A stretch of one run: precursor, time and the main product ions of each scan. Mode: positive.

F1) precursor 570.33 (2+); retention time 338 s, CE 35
mz 408.53 intens 3; mz 440.54 intens 2; mz 482.95 intens 7; mz 491.77 intens 4; mz 505.79 intens 4; mz 506.44 intens 3
mz 539.53 intens 8; mz 541.50 intens 100; mz 548.67 intens 2; mz 561.50 intens 12

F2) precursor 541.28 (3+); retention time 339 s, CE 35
mz 482.05 intens 2; mz 491.32 intens 10; mz 497.89 intens 5; mz 509.62 intens 8; mz 525.35 intens 5; mz 525.96 intens 2
mz 533.59 intens 2; mz 582.82 intens 3; mz 626.26 intens 3; mz 679.97 intens 4; mz 736.51 intens 100; mz 737.45 intens 5

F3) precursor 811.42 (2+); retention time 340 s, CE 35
mz 308.23 intens 3; mz 666.22 intens 17; mz 671.51 intens 3; mz 680.18 intens 60; mz 680.98 intens 17; mz 722.73 intens 12
mz 723.47 intens 5; mz 727.97 intens 9; mz 736.42 intens 42; mz 737.06 intens 100; mz 788.24 intens 21; mz 788.95 intens 7
mz 793.65 intens 11; mz 801.99 intens 4; mz 995.38 intens 4; mz 1065.51 intens 4; mz 1066.50 intens 6; mz 1164.46 intens 10
mz 1165.47 intens 19; mz 1166.61 intens 6; mz 1221.53 intens 3; mz 1222.55 intens 9

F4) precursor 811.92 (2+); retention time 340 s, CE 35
mz 666.14 intens 10; mz 666.95 intens 18; mz 680.20 intens 32; mz 680.93 intens 58; mz 722.63 intens 7; mz 723.51 intens 17
mz 728.15 intens 6; mz 728.97 intens 3; mz 736.66 intens 38; mz 737.31 intens 100; mz 737.96 intens 27; mz 788.94 intens 37
mz 794.03 intens 13; mz 802.53 intens 3; mz 1066.42 intens 6; mz 1067.51 intens 8; mz 1164.49 intens 5; mz 1165.48 intens 16
mz 1166.49 intens 19; mz 1167.51 intens 5; mz 1222.55 intens 5; mz 1223.56 intens 8

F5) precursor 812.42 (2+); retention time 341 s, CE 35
mz 666.55 intens 5; mz 667.40 intens 8; mz 680.17 intens 16; mz 681.12 intens 39; mz 681.87 intens 7; mz 722.96 intens 6
mz 724.02 intens 11; mz 728.75 intens 4; mz 736.73 intens 18; mz 737.81 intens 100; mz 788.87 intens 3; mz 789.48 intens 17
mz 794.63 intens 14; mz 1066.56 intens 4; mz 1067.49 intens 3; mz 1068.44 intens 3; mz 1165.45 intens 7; mz 1166.52 intens 11
mz 1167.52 intens 8; mz 1222.64 intens 4; mz 1223.66 intens 3; mz 1224.64 intens 5

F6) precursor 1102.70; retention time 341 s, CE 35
mz 339.06 intens 4; mz 372.24 intens 4; mz 485.32 intens 8; mz 486.37 intens 17; mz 487.37 intens 6; mz 504.31 intens 10
mz 607.21 intens 5; mz 608.16 intens 14; mz 632.18 intens 4; mz 647.38 intens 24; mz 648.35 intens 25; mz 665.23 intens 65
mz 666.18 intens 100; mz 746.31 intens 5; mz 834.98 intens 7; mz 874.70 intens 6; mz 892.31 intens 15; mz 893.26 intens 12
mz 971.39 intens 11; mz 1043.92 intens 5; mz 1044.57 intens 28; mz 1084.61 intens 58

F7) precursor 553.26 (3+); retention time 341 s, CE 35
mz 332.95 intens 17; mz 451.63 intens 32; mz 456.98 intens 51; mz 468.20 intens 35; mz 473.51 intens 18; mz 498.03 intens 14
mz 524.58 intens 16; mz 529.57 intens 26; mz 533.88 intens 30; mz 538.45 intens 24; mz 541.80 intens 47; mz 547.14 intens 25
mz 575.54 intens 44; mz 631.87 intens 73; mz 676.26 intens 18; mz 676.88 intens 28; mz 681.74 intens 25; mz 690.21 intens 100
mz 690.91 intens 52; mz 701.50 intens 31; mz 732.86 intens 22; mz 747.01 intens 15

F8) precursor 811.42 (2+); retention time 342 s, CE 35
mz 308.20 intens 3; mz 666.12 intens 11; mz 666.85 intens 5; mz 680.30 intens 62; mz 681.34 intens 4; mz 722.84 intens 19
mz 728.04 intens 5; mz 736.97 intens 100; mz 738.01 intens 3; mz 788.49 intens 22; mz 793.90 intens 16; mz 802.18 intens 3
mz 994.59 intens 4; mz 1065.55 intens 4; mz 1066.57 intens 6; mz 1067.50 intens 3; mz 1164.58 intens 6; mz 1165.62 intens 14
mz 1166.59 intens 4; mz 1221.46 intens 4; mz 1222.51 intens 10; mz 1223.72 intens 3

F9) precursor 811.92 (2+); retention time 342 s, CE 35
mz 666.28 intens 4; mz 666.94 intens 13; mz 680.12 intens 21; mz 680.82 intens 35; mz 681.45 intens 9; mz 722.61 intens 6
mz 723.52 intens 13; mz 728.31 intens 4; mz 728.99 intens 3; mz 737.15 intens 100; mz 737.93 intens 14; mz 788.96 intens 21
mz 793.71 intens 6; mz 794.42 intens 5; mz 802.52 intens 3; mz 1066.42 intens 4; mz 1067.42 intens 6; mz 1164.49 intens 4
mz 1165.52 intens 9; mz 1166.51 intens 15; mz 1222.56 intens 4; mz 1223.52 intens 5

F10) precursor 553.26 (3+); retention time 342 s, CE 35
mz 425.88 intens 28; mz 451.30 intens 20; mz 457.00 intens 20; mz 460.67 intens 15; mz 489.32 intens 14; mz 529.53 intens 19
mz 533.56 intens 29; mz 538.48 intens 22; mz 541.41 intens 20; mz 542.20 intens 24; mz 575.42 intens 44; mz 621.85 intens 35
mz 622.97 intens 18; mz 632.01 intens 61; mz 676.47 intens 44; mz 681.83 intens 25; mz 690.24 intens 100; mz 691.04 intens 58
mz 701.49 intens 28; mz 732.95 intens 29; mz 746.95 intens 22; mz 821.04 intens 14

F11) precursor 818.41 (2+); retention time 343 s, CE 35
mz 472.23 intens 11; mz 665.98 intens 32; mz 679.98 intens 89; mz 687.79 intens 19; mz 722.58 intens 17; mz 736.34 intens 65
mz 736.98 intens 34; mz 744.29 intens 20; mz 764.35 intens 10; mz 777.47 intens 25; mz 778.08 intens 66; mz 786.33 intens 100
mz 787.00 intens 42; mz 801.05 intens 37; mz 994.38 intens 17; mz 1065.38 intens 36; mz 1066.41 intens 10; mz 1164.54 intens 65
mz 1165.57 intens 28; mz 1221.49 intens 26; mz 1222.53 intens 15; mz 1358.64 intens 10

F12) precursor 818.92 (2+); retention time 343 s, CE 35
mz 472.25 intens 8; mz 666.10 intens 14; mz 679.84 intens 38; mz 680.50 intens 25; mz 688.05 intens 13; mz 722.49 intens 14
mz 736.30 intens 44; mz 737.03 intens 30; mz 744.30 intens 9; mz 777.78 intens 41; mz 778.56 intens 24; mz 786.59 intens 100
mz 787.52 intens 10; mz 800.83 intens 13; mz 801.67 intens 8; mz 994.41 intens 13; mz 1065.52 intens 17; mz 1164.52 intens 37
mz 1165.45 intens 23; mz 1221.61 intens 11; mz 1222.66 intens 9; mz 1358.56 intens 9

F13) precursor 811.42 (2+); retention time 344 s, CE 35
mz 308.33 intens 3; mz 666.23 intens 14; mz 666.93 intens 6; mz 680.25 intens 58; mz 681.00 intens 17; mz 722.76 intens 18
mz 723.59 intens 4; mz 727.94 intens 6; mz 736.37 intens 19; mz 736.99 intens 100; mz 737.92 intens 8; mz 788.50 intens 24
mz 793.38 intens 10; mz 794.30 intens 5; mz 1065.48 intens 5; mz 1066.48 intens 8; mz 1164.49 intens 10; mz 1165.52 intens 17
mz 1166.56 intens 8; mz 1221.56 intens 3; mz 1222.48 intens 8; mz 1223.48 intens 3

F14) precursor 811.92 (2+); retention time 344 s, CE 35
mz 666.01 intens 6; mz 666.92 intens 18; mz 680.09 intens 19; mz 680.91 intens 58; mz 722.71 intens 6; mz 723.37 intens 13
mz 728.44 intens 7; mz 736.90 intens 72; mz 737.65 intens 100; mz 788.75 intens 20; mz 789.45 intens 6; mz 794.18 intens 15
mz 795.05 intens 5; mz 802.41 intens 4; mz 1066.46 intens 8; mz 1067.51 intens 5; mz 1164.47 intens 7; mz 1165.50 intens 14
mz 1166.53 intens 21; mz 1167.60 intens 4; mz 1222.60 intens 4; mz 1223.50 intens 8

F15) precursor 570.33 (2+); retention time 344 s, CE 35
mz 408.40 intens 3; mz 449.09 intens 3; mz 482.97 intens 6; mz 491.81 intens 3; mz 505.85 intens 6; mz 506.45 intens 2
mz 539.57 intens 7; mz 541.54 intens 100; mz 548.41 intens 2; mz 561.53 intens 14

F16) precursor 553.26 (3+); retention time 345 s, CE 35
mz 426.00 intens 28; mz 451.33 intens 19; mz 457.07 intens 25; mz 466.34 intens 16; mz 527.72 intens 15; mz 529.54 intens 16
mz 533.36 intens 23; mz 534.02 intens 22; mz 541.84 intens 56; mz 575.32 intens 51; mz 621.68 intens 24; mz 622.51 intens 19
mz 631.82 intens 46; mz 632.53 intens 43; mz 676.60 intens 54; mz 681.79 intens 15; mz 690.26 intens 100; mz 691.06 intens 49
mz 701.65 intens 29; mz 724.48 intens 18; mz 733.14 intens 29; mz 746.94 intens 28

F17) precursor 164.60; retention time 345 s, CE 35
mz 57.41 intens 16; mz 85.26 intens 14; mz 101.75 intens 3; mz 122.24 intens 43; mz 123.44 intens 35; mz 124.17 intens 65
mz 131.33 intens 5; mz 133.21 intens 22; mz 136.02 intens 6; mz 139.23 intens 8; mz 143.96 intens 100; mz 147.19 intens 16
mz 152.42 intens 11; mz 153.19 intens 11

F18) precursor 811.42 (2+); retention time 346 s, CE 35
mz 456.25 intens 3; mz 666.24 intens 13; mz 666.97 intens 5; mz 680.23 intens 51; mz 680.98 intens 12; mz 722.98 intens 13
mz 728.17 intens 6; mz 736.32 intens 10; mz 736.98 intens 100; mz 737.95 intens 5; mz 788.47 intens 22; mz 793.62 intens 12
mz 794.52 intens 3; mz 995.40 intens 3; mz 1065.48 intens 4; mz 1066.48 intens 9; mz 1164.72 intens 10; mz 1165.61 intens 12
mz 1166.55 intens 5; mz 1221.65 intens 4; mz 1222.56 intens 6; mz 1223.50 intens 3

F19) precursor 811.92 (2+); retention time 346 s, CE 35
mz 666.64 intens 16; mz 667.40 intens 4; mz 680.15 intens 24; mz 680.94 intens 54; mz 722.71 intens 8; mz 723.53 intens 16
mz 728.06 intens 5; mz 728.99 intens 6; mz 736.70 intens 34; mz 737.32 intens 100; mz 737.96 intens 32; mz 788.94 intens 25
mz 793.70 intens 5; mz 794.56 intens 8; mz 1066.49 intens 6; mz 1067.43 intens 8; mz 1164.63 intens 8; mz 1165.59 intens 13
mz 1166.56 intens 17; mz 1167.52 intens 4; mz 1222.65 intens 6; mz 1223.61 intens 9

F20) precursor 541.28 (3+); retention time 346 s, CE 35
mz 491.34 intens 11; mz 497.84 intens 4; mz 509.65 intens 7; mz 525.68 intens 5; mz 626.30 intens 2; mz 679.70 intens 3
mz 680.44 intens 3; mz 736.50 intens 100; mz 737.38 intens 3

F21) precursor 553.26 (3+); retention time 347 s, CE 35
mz 425.74 intens 18; mz 457.00 intens 15; mz 466.53 intens 17; mz 473.73 intens 12; mz 481.42 intens 19; mz 489.55 intens 16
mz 529.44 intens 13; mz 533.50 intens 23; mz 538.40 intens 22; mz 541.93 intens 47; mz 547.40 intens 19; mz 575.42 intens 32
mz 621.64 intens 15; mz 622.27 intens 15; mz 631.79 intens 48; mz 632.54 intens 26; mz 668.24 intens 15; mz 676.38 intens 27
mz 690.48 intens 100; mz 691.52 intens 16; mz 701.33 intens 32; mz 733.11 intens 33

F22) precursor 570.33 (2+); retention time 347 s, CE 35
mz 408.24 intens 2; mz 440.34 intens 2; mz 483.04 intens 6; mz 491.87 intens 6; mz 506.06 intens 8; mz 539.54 intens 7
mz 541.51 intens 100; mz 548.65 intens 2; mz 561.47 intens 12

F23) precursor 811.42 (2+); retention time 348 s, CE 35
mz 666.18 intens 15; mz 667.03 intens 3; mz 680.21 intens 51; mz 680.97 intens 12; mz 722.48 intens 7; mz 723.09 intens 10
mz 727.91 intens 6; mz 728.74 intens 3; mz 736.73 intens 100; mz 737.47 intens 25; mz 788.39 intens 19; mz 793.21 intens 6
mz 794.02 intens 9; mz 801.77 intens 3; mz 995.49 intens 3; mz 1065.45 intens 5; mz 1066.48 intens 8; mz 1164.48 intens 10
mz 1165.50 intens 17; mz 1166.54 intens 4; mz 1221.53 intens 4; mz 1222.58 intens 8

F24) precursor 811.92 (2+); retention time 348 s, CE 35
mz 308.20 intens 3; mz 666.18 intens 7; mz 666.88 intens 12; mz 671.79 intens 3; mz 680.13 intens 22; mz 680.88 intens 45
mz 723.14 intens 18; mz 723.97 intens 6; mz 727.83 intens 3; mz 728.67 intens 5; mz 736.70 intens 30; mz 737.45 intens 100
mz 788.95 intens 21; mz 794.07 intens 11; mz 1065.39 intens 3; mz 1066.55 intens 4; mz 1067.57 intens 3; mz 1164.46 intens 4
mz 1165.53 intens 10; mz 1166.56 intens 15; mz 1222.54 intens 5; mz 1223.55 intens 7

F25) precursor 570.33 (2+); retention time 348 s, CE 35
mz 408.40 intens 3; mz 440.33 intens 2; mz 449.02 intens 3; mz 483.04 intens 5; mz 492.10 intens 5; mz 505.83 intens 5
mz 506.47 intens 2; mz 539.56 intens 8; mz 541.50 intens 100; mz 561.29 intens 9; mz 561.95 intens 5

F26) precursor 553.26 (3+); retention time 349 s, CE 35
mz 425.61 intens 9; mz 457.06 intens 18; mz 519.59 intens 8; mz 528.51 intens 11; mz 532.18 intens 11; mz 533.47 intens 11
mz 538.30 intens 13; mz 541.80 intens 17; mz 542.44 intens 10; mz 575.38 intens 23; mz 621.57 intens 12; mz 622.45 intens 11
mz 631.75 intens 38; mz 632.47 intens 17; mz 676.45 intens 23; mz 680.36 intens 11; mz 681.77 intens 14; mz 690.52 intens 100
mz 691.38 intens 10; mz 701.50 intens 27; mz 733.03 intens 28; mz 747.15 intens 12

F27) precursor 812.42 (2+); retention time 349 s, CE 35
mz 308.36 intens 4; mz 666.54 intens 14; mz 667.39 intens 15; mz 680.55 intens 50; mz 681.36 intens 43; mz 723.19 intens 9
mz 723.85 intens 8; mz 728.79 intens 7; mz 737.09 intens 79; mz 737.94 intens 100; mz 780.76 intens 4; mz 789.35 intens 34
mz 794.59 intens 14; mz 1067.54 intens 7; mz 1068.48 intens 4; mz 1164.69 intens 6; mz 1165.59 intens 12; mz 1166.52 intens 16
mz 1167.55 intens 16; mz 1222.60 intens 5; mz 1223.54 intens 6; mz 1224.54 intens 8

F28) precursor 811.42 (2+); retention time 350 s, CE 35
mz 666.41 intens 21; mz 680.20 intens 47; mz 680.93 intens 14; mz 722.80 intens 14; mz 723.51 intens 5; mz 727.71 intens 3
mz 728.35 intens 3; mz 736.75 intens 100; mz 737.52 intens 24; mz 779.98 intens 2; mz 788.50 intens 23; mz 793.61 intens 9
mz 994.55 intens 4; mz 995.44 intens 4; mz 1065.46 intens 3; mz 1066.44 intens 8; mz 1164.55 intens 10; mz 1165.50 intens 16
mz 1166.54 intens 6; mz 1221.60 intens 3; mz 1222.58 intens 7; mz 1223.67 intens 3

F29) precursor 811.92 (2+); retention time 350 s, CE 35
mz 666.18 intens 8; mz 666.99 intens 9; mz 680.15 intens 21; mz 680.92 intens 46; mz 722.73 intens 5; mz 723.51 intens 12
mz 728.56 intens 6; mz 736.29 intens 11; mz 737.23 intens 100; mz 737.91 intens 20; mz 788.83 intens 21; mz 789.48 intens 4
mz 794.16 intens 8; mz 995.43 intens 4; mz 1066.42 intens 5; mz 1067.42 intens 5; mz 1164.49 intens 6; mz 1165.51 intens 10
mz 1166.51 intens 11; mz 1167.54 intens 4; mz 1222.48 intens 5; mz 1223.54 intens 6

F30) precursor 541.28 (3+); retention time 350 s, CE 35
mz 456.47 intens 3; mz 475.04 intens 2; mz 481.80 intens 3; mz 491.07 intens 7; mz 491.84 intens 18; mz 497.57 intens 10
mz 509.91 intens 6; mz 525.45 intens 17; mz 582.69 intens 6; mz 626.38 intens 3; mz 679.95 intens 10; mz 680.83 intens 3
mz 736.28 intens 100; mz 736.94 intens 82

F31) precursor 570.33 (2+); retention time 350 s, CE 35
mz 440.20 intens 2; mz 448.97 intens 2; mz 483.02 intens 6; mz 492.09 intens 5; mz 505.93 intens 7; mz 539.53 intens 6
mz 541.47 intens 100; mz 548.48 intens 3; mz 561.46 intens 13

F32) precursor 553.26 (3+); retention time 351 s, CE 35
mz 426.08 intens 16; mz 457.33 intens 16; mz 481.30 intens 14; mz 489.74 intens 19; mz 529.48 intens 14; mz 530.42 intens 14
mz 532.14 intens 23; mz 533.68 intens 12; mz 538.48 intens 15; mz 547.80 intens 13; mz 575.41 intens 33; mz 621.95 intens 17
mz 631.76 intens 50; mz 668.59 intens 13; mz 676.36 intens 32; mz 681.77 intens 12; mz 690.52 intens 100; mz 691.43 intens 13
mz 706.31 intens 15; mz 724.53 intens 15; mz 733.30 intens 18; mz 747.21 intens 29

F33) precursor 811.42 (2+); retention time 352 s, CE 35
mz 308.10 intens 2; mz 666.22 intens 13; mz 666.99 intens 3; mz 672.19 intens 4; mz 680.21 intens 43; mz 680.81 intens 14
mz 722.77 intens 9; mz 723.50 intens 5; mz 728.06 intens 5; mz 736.81 intens 100; mz 737.53 intens 22; mz 788.54 intens 19
mz 793.72 intens 9; mz 995.33 intens 3; mz 1065.45 intens 3; mz 1066.52 intens 7; mz 1164.51 intens 8; mz 1165.61 intens 21
mz 1166.60 intens 4; mz 1221.62 intens 3; mz 1222.61 intens 6; mz 1223.56 intens 4

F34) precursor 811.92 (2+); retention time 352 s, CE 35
mz 666.03 intens 7; mz 667.01 intens 11; mz 680.54 intens 59; mz 681.37 intens 9; mz 723.24 intens 17; mz 724.03 intens 3
mz 728.71 intens 6; mz 736.66 intens 38; mz 737.41 intens 100; mz 788.78 intens 21; mz 789.47 intens 5; mz 794.05 intens 12
mz 795.01 intens 3; mz 995.48 intens 4; mz 1066.57 intens 5; mz 1067.50 intens 5; mz 1164.51 intens 6; mz 1165.54 intens 9
mz 1166.54 intens 15; mz 1167.55 intens 4; mz 1222.75 intens 5; mz 1223.63 intens 6

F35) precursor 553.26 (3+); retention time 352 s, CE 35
mz 421.25 intens 34; mz 451.29 intens 29; mz 452.31 intens 16; mz 473.56 intens 18; mz 489.50 intens 29; mz 518.52 intens 18
mz 529.53 intens 15; mz 532.26 intens 23; mz 533.22 intens 25; mz 533.91 intens 17; mz 542.11 intens 37; mz 575.34 intens 60
mz 621.93 intens 30; mz 631.90 intens 100; mz 632.93 intens 17; mz 676.46 intens 63; mz 677.47 intens 27; mz 690.41 intens 96
mz 691.45 intens 36; mz 701.50 intens 23; mz 702.45 intens 24; mz 733.00 intens 34

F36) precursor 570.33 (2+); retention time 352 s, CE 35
mz 408.24 intens 2; mz 440.47 intens 2; mz 448.95 intens 2; mz 483.02 intens 6; mz 492.02 intens 4; mz 505.75 intens 5
mz 506.42 intens 3; mz 539.62 intens 8; mz 541.50 intens 100; mz 561.32 intens 8; mz 561.93 intens 5; mz 872.45 intens 2

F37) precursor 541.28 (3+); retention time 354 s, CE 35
mz 491.34 intens 11; mz 497.87 intens 4; mz 509.58 intens 8; mz 525.37 intens 6; mz 582.70 intens 2; mz 626.25 intens 2
mz 680.00 intens 4; mz 736.47 intens 100

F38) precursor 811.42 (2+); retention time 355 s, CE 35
mz 666.04 intens 13; mz 666.91 intens 4; mz 679.83 intens 26; mz 680.50 intens 33; mz 722.36 intens 7; mz 723.08 intens 7
mz 727.71 intens 5; mz 736.59 intens 100; mz 737.39 intens 15; mz 787.87 intens 10; mz 788.58 intens 11; mz 793.13 intens 6
mz 794.02 intens 5; mz 801.72 intens 3; mz 994.39 intens 4; mz 1065.49 intens 6; mz 1066.46 intens 4; mz 1164.45 intens 15
mz 1165.47 intens 11; mz 1166.46 intens 3; mz 1221.53 intens 6; mz 1222.52 intens 5

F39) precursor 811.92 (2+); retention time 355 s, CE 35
mz 666.22 intens 6; mz 666.96 intens 11; mz 680.55 intens 59; mz 681.45 intens 12; mz 722.74 intens 6; mz 723.50 intens 13
mz 728.58 intens 5; mz 736.27 intens 12; mz 737.24 intens 100; mz 737.94 intens 23; mz 788.80 intens 22; mz 789.48 intens 9
mz 794.12 intens 11; mz 802.57 intens 4; mz 1066.42 intens 7; mz 1067.46 intens 5; mz 1164.47 intens 6; mz 1165.55 intens 13
mz 1166.54 intens 14; mz 1167.59 intens 3; mz 1222.49 intens 5; mz 1223.53 intens 6

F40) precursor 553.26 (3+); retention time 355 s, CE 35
mz 425.83 intens 25; mz 456.93 intens 23; mz 460.54 intens 19; mz 473.59 intens 14; mz 481.49 intens 14; mz 529.37 intens 12
mz 532.08 intens 14; mz 533.58 intens 15; mz 538.39 intens 16; mz 541.59 intens 23; mz 575.46 intens 31; mz 621.74 intens 17
mz 622.34 intens 15; mz 630.64 intens 12; mz 631.92 intens 55; mz 676.66 intens 36; mz 690.57 intens 100; mz 691.58 intens 15
mz 701.41 intens 30; mz 733.07 intens 26; mz 746.89 intens 16; mz 821.24 intens 18

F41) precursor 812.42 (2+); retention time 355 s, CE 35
mz 666.58 intens 14; mz 667.32 intens 10; mz 680.54 intens 43; mz 681.37 intens 42; mz 723.31 intens 9; mz 724.03 intens 9
mz 729.02 intens 9; mz 737.04 intens 53; mz 737.94 intens 100; mz 789.43 intens 29; mz 794.25 intens 9; mz 795.05 intens 9
mz 995.54 intens 4; mz 996.52 intens 5; mz 1066.53 intens 8; mz 1067.52 intens 5; mz 1068.47 intens 5; mz 1165.51 intens 10
mz 1166.46 intens 12; mz 1167.52 intens 14; mz 1222.78 intens 4; mz 1224.70 intens 7

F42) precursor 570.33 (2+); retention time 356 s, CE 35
mz 408.45 intens 4; mz 448.93 intens 2; mz 482.97 intens 6; mz 492.05 intens 6; mz 505.72 intens 7; mz 506.41 intens 2
mz 539.59 intens 8; mz 541.49 intens 100; mz 548.28 intens 2; mz 561.51 intens 11

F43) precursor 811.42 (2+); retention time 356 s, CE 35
mz 666.18 intens 14; mz 666.84 intens 4; mz 680.22 intens 57; mz 681.08 intens 16; mz 722.80 intens 14; mz 723.46 intens 4
mz 728.05 intens 10; mz 736.72 intens 100; mz 737.39 intens 37; mz 788.43 intens 21; mz 793.29 intens 8; mz 793.95 intens 8
mz 802.15 intens 4; mz 995.47 intens 4; mz 1065.50 intens 4; mz 1066.50 intens 7; mz 1164.46 intens 9; mz 1165.50 intens 24
mz 1166.44 intens 9; mz 1221.58 intens 4; mz 1222.50 intens 10; mz 1223.50 intens 5

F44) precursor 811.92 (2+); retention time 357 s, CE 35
mz 308.12 intens 3; mz 666.13 intens 8; mz 666.92 intens 14; mz 680.20 intens 27; mz 680.94 intens 47; mz 722.95 intens 6
mz 723.57 intens 13; mz 728.55 intens 3; mz 736.69 intens 30; mz 737.42 intens 100; mz 788.95 intens 28; mz 794.10 intens 13
mz 802.69 intens 4; mz 995.34 intens 2; mz 1066.49 intens 4; mz 1067.53 intens 4; mz 1164.52 intens 6; mz 1165.55 intens 12
mz 1166.57 intens 13; mz 1167.59 intens 3; mz 1222.62 intens 4; mz 1223.55 intens 5

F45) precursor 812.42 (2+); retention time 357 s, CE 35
mz 666.62 intens 12; mz 667.39 intens 11; mz 680.20 intens 20; mz 681.08 intens 55; mz 681.94 intens 8; mz 722.75 intens 5
mz 723.78 intens 13; mz 737.06 intens 53; mz 738.03 intens 100; mz 788.79 intens 4; mz 789.47 intens 24; mz 794.63 intens 14
mz 995.42 intens 4; mz 1066.48 intens 5; mz 1067.45 intens 6; mz 1068.52 intens 4; mz 1165.48 intens 10; mz 1166.49 intens 11
mz 1167.58 intens 9; mz 1222.48 intens 5; mz 1223.51 intens 5; mz 1224.59 intens 4

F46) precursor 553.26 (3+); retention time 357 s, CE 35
mz 425.97 intens 19; mz 451.96 intens 20; mz 457.24 intens 40; mz 460.81 intens 22; mz 489.87 intens 19; mz 529.38 intens 26
mz 532.37 intens 41; mz 533.44 intens 56; mz 534.08 intens 23; mz 538.70 intens 52; mz 541.98 intens 74; mz 575.50 intens 84
mz 613.64 intens 23; mz 623.38 intens 27; mz 632.05 intens 40; mz 639.45 intens 21; mz 676.48 intens 22; mz 690.44 intens 100
mz 691.41 intens 42; mz 701.81 intens 33; mz 732.97 intens 23; mz 746.76 intens 27

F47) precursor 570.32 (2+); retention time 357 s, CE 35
mz 408.37 intens 2; mz 449.03 intens 2; mz 482.99 intens 5; mz 492.10 intens 7; mz 505.77 intens 6; mz 506.43 intens 3
mz 539.54 intens 7; mz 541.47 intens 100; mz 561.30 intens 10; mz 561.95 intens 6

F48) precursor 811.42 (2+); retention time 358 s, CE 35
mz 666.23 intens 16; mz 666.90 intens 4; mz 680.19 intens 57; mz 680.95 intens 13; mz 722.84 intens 15; mz 727.73 intens 4
mz 736.70 intens 100; mz 737.41 intens 35; mz 788.30 intens 15; mz 789.00 intens 10; mz 793.18 intens 6; mz 793.88 intens 6
mz 801.91 intens 3; mz 995.52 intens 5; mz 1065.45 intens 5; mz 1066.49 intens 7; mz 1164.54 intens 11; mz 1165.51 intens 19
mz 1166.57 intens 7; mz 1221.72 intens 4; mz 1222.61 intens 9; mz 1223.55 intens 3

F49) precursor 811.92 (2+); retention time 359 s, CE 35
mz 666.14 intens 9; mz 666.92 intens 13; mz 680.23 intens 32; mz 680.94 intens 48; mz 722.67 intens 5; mz 723.47 intens 13
mz 728.09 intens 5; mz 728.96 intens 3; mz 736.76 intens 53; mz 737.46 intens 100; mz 788.93 intens 32; mz 793.68 intens 5
mz 794.37 intens 10; mz 1066.53 intens 7; mz 1067.48 intens 6; mz 1164.61 intens 6; mz 1165.58 intens 10; mz 1166.57 intens 19
mz 1167.65 intens 4; mz 1221.47 intens 3; mz 1222.44 intens 5; mz 1223.55 intens 7

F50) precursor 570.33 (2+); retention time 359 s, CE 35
mz 449.00 intens 2; mz 482.97 intens 5; mz 491.81 intens 4; mz 492.47 intens 2; mz 505.95 intens 10; mz 539.62 intens 7
mz 541.51 intens 100; mz 561.57 intens 13

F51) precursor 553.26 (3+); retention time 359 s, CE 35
mz 457.20 intens 20; mz 460.65 intens 24; mz 473.69 intens 19; mz 481.38 intens 28; mz 529.83 intens 14; mz 532.93 intens 16
mz 536.19 intens 14; mz 538.58 intens 20; mz 541.95 intens 43; mz 575.23 intens 55; mz 575.83 intens 27; mz 601.96 intens 13
mz 613.25 intens 15; mz 632.23 intens 50; mz 669.02 intens 24; mz 676.25 intens 33; mz 677.13 intens 21; mz 681.81 intens 29
mz 690.53 intens 100; mz 691.37 intens 14; mz 733.14 intens 38; mz 821.65 intens 20

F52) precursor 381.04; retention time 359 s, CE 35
mz 311.97 intens 33; mz 312.95 intens 100

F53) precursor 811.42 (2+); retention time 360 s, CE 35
mz 308.25 intens 4; mz 666.30 intens 26; mz 680.24 intens 63; mz 681.06 intens 21; mz 722.95 intens 21; mz 728.36 intens 5
mz 736.76 intens 100; mz 737.50 intens 45; mz 788.37 intens 15; mz 789.07 intens 11; mz 793.64 intens 20; mz 802.09 intens 3
mz 994.46 intens 4; mz 1065.52 intens 4; mz 1066.45 intens 10; mz 1067.39 intens 3; mz 1164.54 intens 9; mz 1165.48 intens 23
mz 1166.59 intens 6; mz 1221.66 intens 5; mz 1222.51 intens 10; mz 1223.58 intens 3

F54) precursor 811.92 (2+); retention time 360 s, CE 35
mz 666.24 intens 9; mz 666.96 intens 10; mz 680.17 intens 27; mz 680.95 intens 48; mz 722.72 intens 5; mz 723.51 intens 14
mz 728.63 intens 5; mz 736.67 intens 30; mz 737.43 intens 100; mz 788.97 intens 22; mz 793.86 intens 7; mz 794.53 intens 8
mz 996.40 intens 3; mz 1066.45 intens 4; mz 1067.50 intens 5; mz 1164.46 intens 4; mz 1165.53 intens 11; mz 1166.51 intens 15
mz 1167.52 intens 4; mz 1222.66 intens 6; mz 1223.62 intens 8; mz 1360.57 intens 3

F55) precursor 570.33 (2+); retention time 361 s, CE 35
mz 408.23 intens 2; mz 440.31 intens 2; mz 448.95 intens 2; mz 482.92 intens 5; mz 491.92 intens 5; mz 505.96 intens 7
mz 539.52 intens 6; mz 541.51 intens 100; mz 561.27 intens 10; mz 561.92 intens 5

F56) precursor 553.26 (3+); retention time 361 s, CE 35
mz 425.97 intens 24; mz 457.03 intens 18; mz 461.15 intens 24; mz 468.56 intens 26; mz 489.62 intens 17; mz 527.41 intens 30
mz 529.40 intens 19; mz 532.43 intens 21; mz 533.57 intens 38; mz 538.17 intens 20; mz 541.60 intens 40; mz 542.46 intens 23
mz 566.85 intens 17; mz 575.38 intens 28; mz 630.28 intens 21; mz 632.18 intens 57; mz 668.06 intens 17; mz 676.17 intens 20
mz 676.86 intens 18; mz 690.46 intens 100; mz 691.46 intens 23; mz 701.51 intens 32

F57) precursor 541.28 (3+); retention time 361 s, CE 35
mz 404.92 intens 3; mz 453.69 intens 2; mz 456.25 intens 4; mz 474.67 intens 3; mz 491.29 intens 19; mz 497.87 intens 10
mz 509.61 intens 18; mz 524.71 intens 3; mz 525.60 intens 8; mz 582.67 intens 4; mz 626.28 intens 4; mz 679.86 intens 8
mz 680.55 intens 3; mz 728.15 intens 4; mz 736.24 intens 100; mz 736.86 intens 82

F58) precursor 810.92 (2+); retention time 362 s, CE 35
mz 308.22 intens 2; mz 666.05 intens 15; mz 680.02 intens 51; mz 680.93 intens 3; mz 722.55 intens 14; mz 727.67 intens 4
mz 736.57 intens 100; mz 787.83 intens 12; mz 788.48 intens 8; mz 793.11 intens 9; mz 994.40 intens 4; mz 1065.46 intens 7
mz 1066.47 intens 3; mz 1164.56 intens 17; mz 1165.52 intens 8; mz 1221.56 intens 7; mz 1222.54 intens 4

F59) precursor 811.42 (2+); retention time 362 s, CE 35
mz 308.21 intens 2; mz 456.24 intens 2; mz 666.21 intens 14; mz 666.84 intens 4; mz 680.25 intens 42; mz 681.00 intens 15
mz 722.88 intens 14; mz 728.25 intens 2; mz 736.91 intens 100; mz 737.88 intens 2; mz 788.39 intens 17; mz 789.22 intens 5
mz 793.62 intens 8; mz 994.37 intens 2; mz 995.43 intens 3; mz 1065.55 intens 4; mz 1066.51 intens 7; mz 1067.41 intens 3
mz 1164.46 intens 7; mz 1165.53 intens 17; mz 1166.58 intens 5; mz 1222.53 intens 5

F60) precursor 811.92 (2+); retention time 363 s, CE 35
mz 666.12 intens 7; mz 666.89 intens 11; mz 680.08 intens 21; mz 680.90 intens 61; mz 723.13 intens 18; mz 728.30 intens 6
mz 728.96 intens 3; mz 736.81 intens 56; mz 737.49 intens 100; mz 738.33 intens 6; mz 788.75 intens 22; mz 789.35 intens 8
mz 793.76 intens 7; mz 794.58 intens 8; mz 1066.47 intens 4; mz 1067.47 intens 6; mz 1164.43 intens 4; mz 1165.52 intens 14
mz 1166.51 intens 12; mz 1167.68 intens 4; mz 1222.46 intens 5; mz 1223.51 intens 8

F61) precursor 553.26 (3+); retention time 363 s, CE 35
mz 426.04 intens 20; mz 451.42 intens 32; mz 456.91 intens 19; mz 498.48 intens 14; mz 510.50 intens 16; mz 529.58 intens 15
mz 538.36 intens 30; mz 541.57 intens 26; mz 547.46 intens 15; mz 575.44 intens 34; mz 622.39 intens 49; mz 632.10 intens 63
mz 667.93 intens 15; mz 676.45 intens 57; mz 677.34 intens 17; mz 681.67 intens 17; mz 682.39 intens 18; mz 690.48 intens 100
mz 691.28 intens 23; mz 701.55 intens 44; mz 733.11 intens 31; mz 746.97 intens 23

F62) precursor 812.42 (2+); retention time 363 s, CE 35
mz 666.48 intens 11; mz 667.30 intens 9; mz 680.18 intens 17; mz 681.12 intens 49; mz 681.86 intens 10; mz 723.10 intens 8
mz 723.86 intens 12; mz 728.82 intens 6; mz 736.99 intens 50; mz 737.88 intens 100; mz 789.41 intens 27; mz 794.60 intens 14
mz 803.05 intens 3; mz 1067.53 intens 7; mz 1068.55 intens 5; mz 1164.51 intens 5; mz 1165.61 intens 6; mz 1166.65 intens 12
mz 1167.71 intens 9; mz 1222.64 intens 6; mz 1223.53 intens 5; mz 1224.55 intens 8

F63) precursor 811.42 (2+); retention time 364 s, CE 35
mz 666.08 intens 12; mz 666.88 intens 2; mz 679.81 intens 23; mz 680.49 intens 32; mz 722.70 intens 14; mz 723.50 intens 3
mz 727.71 intens 4; mz 736.59 intens 100; mz 737.40 intens 17; mz 787.81 intens 8; mz 788.53 intens 13; mz 793.17 intens 7
mz 793.95 intens 5; mz 801.69 intens 3; mz 994.45 intens 3; mz 1065.45 intens 6; mz 1066.45 intens 5; mz 1164.51 intens 14
mz 1165.56 intens 11; mz 1166.60 intens 3; mz 1221.56 intens 6; mz 1222.47 intens 5

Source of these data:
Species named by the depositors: Spinacia oleracea
Acquired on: LTQ-FT (Thermo Fisher Scientific)
This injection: cultivar: Kurohaminstarland; organism: Spinacia oleracea; tissue: leaf
Study: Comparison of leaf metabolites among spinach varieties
